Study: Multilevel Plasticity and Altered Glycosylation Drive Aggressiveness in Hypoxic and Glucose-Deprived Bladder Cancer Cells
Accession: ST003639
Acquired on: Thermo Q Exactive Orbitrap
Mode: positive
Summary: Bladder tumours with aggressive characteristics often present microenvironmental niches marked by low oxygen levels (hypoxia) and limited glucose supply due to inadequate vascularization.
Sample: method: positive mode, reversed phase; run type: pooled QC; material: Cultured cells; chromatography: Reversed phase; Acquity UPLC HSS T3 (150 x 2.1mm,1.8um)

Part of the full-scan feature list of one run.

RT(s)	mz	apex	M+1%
855	794.5992	5.3e4	-
858	150.0309	4.8e4	-
858	424.3935	4.5e4	-
858	103.0951	4.0e4	-
859	613.5355	5.1e4	-
859	772.6135	4.8e4	-
859	124.0760	4.7e4	-
859	440.4249	4.6e4	-
859	344.2275	4.5e4	-
859	105.9541	4.0e4	-
861	592.5115	2.4e5	-
861	166.0486	4.9e4	-
861	605.5148	4.3e4	-
861	814.6274	3.9e4	-
861	588.4822	3.6e4	-
862	458.3778	5.9e4	-
862	148.1120	5.4e4	-
862	600.5231	5.4e4	-
862	471.4753	5.3e4	-
862	530.5006	4.7e4	-
862	111.1171	4.6e4	-
862	302.1442	4.2e4	-
862	136.9820	4.0e4	-
863	790.5710	9.3e4	-
863	564.5693	5.3e4	-
863	515.4836	5.3e4	-
863	811.6001	5.1e4	-
863	516.4560	4.9e4	-
863	729.5879	4.3e4	-
865	136.0373	2.9e5	-
865	136.0072	1.7e5	-
865	539.4825	6.5e4	-
865	256.1752	5.8e4	-
865	174.0902	5.3e4	-
865	588.5245	4.8e4	-
865	807.5698	4.1e4	-
865	576.5700	3.9e4	-
866	135.0134	6.7e4	-
866	151.0368	5.3e4	-
866	177.1023	4.7e4	-
867	684.5611	6.4e4	-
867	767.5379	4.1e4	-
867	812.6127	3.7e4	-
869	575.5217	1.5e5	-
869	572.5420	1.4e5	-
869	599.5213	1.3e5	-
869	633.5036	5.3e4	-
869	172.1155	5.2e4	-
869	751.5423	4.8e4	-
869	130.1640	4.2e4	-
869	483.4565	4.2e4	-
869	498.5034	3.7e4	-
870	594.5271	2.3e5	-
870	555.5145	1.2e5	-
870	583.5303	1.1e5	-
870	569.5295	8.1e4	-
870	109.0845	6.1e4	-
870	174.1893	4.8e4	-
870	530.4469	4.3e4	-
871	500.4251	5.2e4	-
871	552.5700	5.1e4	-
871	640.5349	4.9e4	-
871	538.1620	4.1e4	-
873	559.5456	7.6e4	-
873	748.5240	5.2e4	-
874	483.4753	4.5e4	-
875	430.4403	5.8e4	-
875	139.0611	5.6e4	-
875	121.9663	4.8e4	-
875	130.1541	4.1e4	-
877	610.5060	5.5e4	-
877	86.0970	5.1e4	-
877	85.0848	4.4e4	-
878	552.4840	7.3e4	-
878	600.5228	4.8e4	-
878	574.5545	4.7e4	-
878	150.0433	4.2e4	-
879	139.0746	5.9e4	-
879	171.1380	5.1e4	-
879	534.4582	4.7e4	-
879	178.1589	4.3e4	-
879	775.6023	3.8e4	-
881	519.4385	1.1e5	-
881	89.0603	4.6e4	-
882	850.2478	1.7e5	75
882	213.0231	4.6e4	-
882	522.5027	4.4e4	-
882	174.0918	4.4e4	-
882	792.5503	3.9e4	-
883	186.2217	5.1e4	-
883	818.6032	4.0e4	-
885	447.3468	8.4e4	-
885	185.1144	4.4e4	-
885	150.0432	4.2e4	-
885	317.1149	3.9e4	-
886	563.5217	1.9e5	-
886	136.0296	1.6e5	-
886	853.2465	7.0e4	-
886	603.5160	5.2e4	-
886	123.0808	5.0e4	-
887	121.0651	5.6e4	-
887	174.1356	5.0e4	-
887	129.1104	4.7e4	-
887	751.5427	3.7e4	-
889	155.1066	4.8e4	-
890	600.5227	4.8e4	-
890	177.1023	4.8e4	-
890	178.0321	4.7e4	-
890	644.5399	3.7e4	-
891	135.9809	2.6e5	-
891	663.4528	7.0e4	-
891	85.0848	5.2e4	-
891	768.5851	4.1e4	-
891	137.0673	3.5e4	-
894	573.5455	5.5e4	-
894	150.0861	5.2e4	-
894	130.1984	5.1e4	-
894	603.4583	4.5e4	-
894	542.4977	4.5e4	-
896	121.1014	6.5e4	-
896	174.0908	5.3e4	-
896	688.1971	4.9e4	-
896	174.1889	4.9e4	-
897	135.0805	7.6e4	-
897	610.5060	6.5e4	-
898	136.0381	1.8e5	-
898	137.0595	5.0e4	-
898	498.4779	4.9e4	-
898	137.1325	4.6e4	-
898	498.5032	4.1e4	-
898	371.3155	4.0e4	-
898	613.5355	3.8e4	-
900	528.4985	1.4e5	-
900	690.5404	8.1e4	-
900	515.4837	5.8e4	-
900	512.4757	5.8e4	-
900	633.5037	5.6e4	-
900	110.0604	5.4e4	-
900	121.9663	5.2e4	-
900	430.4404	5.1e4	-
900	434.3777	3.8e4	-
900	130.1541	3.8e4	-
900	177.0545	3.6e4	-
902	576.5706	3.8e4	-
904	133.1014	5.6e4	-
904	308.2791	5.5e4	-
904	174.0916	5.0e4	-
904	143.1064	4.7e4	-
904	150.0432	4.3e4	-
905	136.0035	1.3e5	-
905	108.0448	8.6e4	-
905	134.0603	4.4e4	-
905	171.0991	4.1e4	-
905	115.0757	3.8e4	-
906	586.5088	1.8e5	-
906	596.5427	1.1e5	-
906	862.6211	9.4e4	-
906	130.0434	5.7e4	-
906	716.5201	4.7e4	-
908	534.4581	4.9e4	-
908	178.1589	4.6e4	-
908	90.0919	4.2e4	-
910	574.5546	4.7e4	-
910	164.1264	4.5e4	-
910	135.1173	4.0e4	-
912	600.5236	5.5e4	-
912	605.5149	5.2e4	-
912	174.0903	4.7e4	-
913	716.5568	8.3e4	-
913	451.4127	4.1e4	-
914	136.0289	2.9e5	-
914	618.5265	1.2e5	-
914	608.5420	9.1e4	-
914	620.5416	8.0e4	-
914	564.5259	7.8e4	-
914	576.5258	7.6e4	-
914	471.4753	5.4e4	-
914	164.1071	4.8e4	-
914	818.6014	4.7e4	-
914	617.4730	4.7e4	-
914	150.0433	4.6e4	-
914	105.0703	4.6e4	-
914	500.4252	4.2e4	-
916	136.0051	2.1e5	-
916	587.5213	1.3e5	-
916	595.5301	9.7e4	-
916	174.0916	5.4e4	-
917	161.1323	5.2e4	-
917	679.5081	4.8e4	-
917	483.4565	4.7e4	-
917	186.2217	4.3e4	-
917	419.3155	4.2e4	-
917	185.1144	4.2e4	-
917	193.1587	3.8e4	-
917	447.3469	3.7e4	-
918	136.0312	3.3e5	-
918	174.1199	4.9e4	-
918	125.0599	4.6e4	-
918	538.1622	4.4e4	-
920	127.1120	6.3e4	-
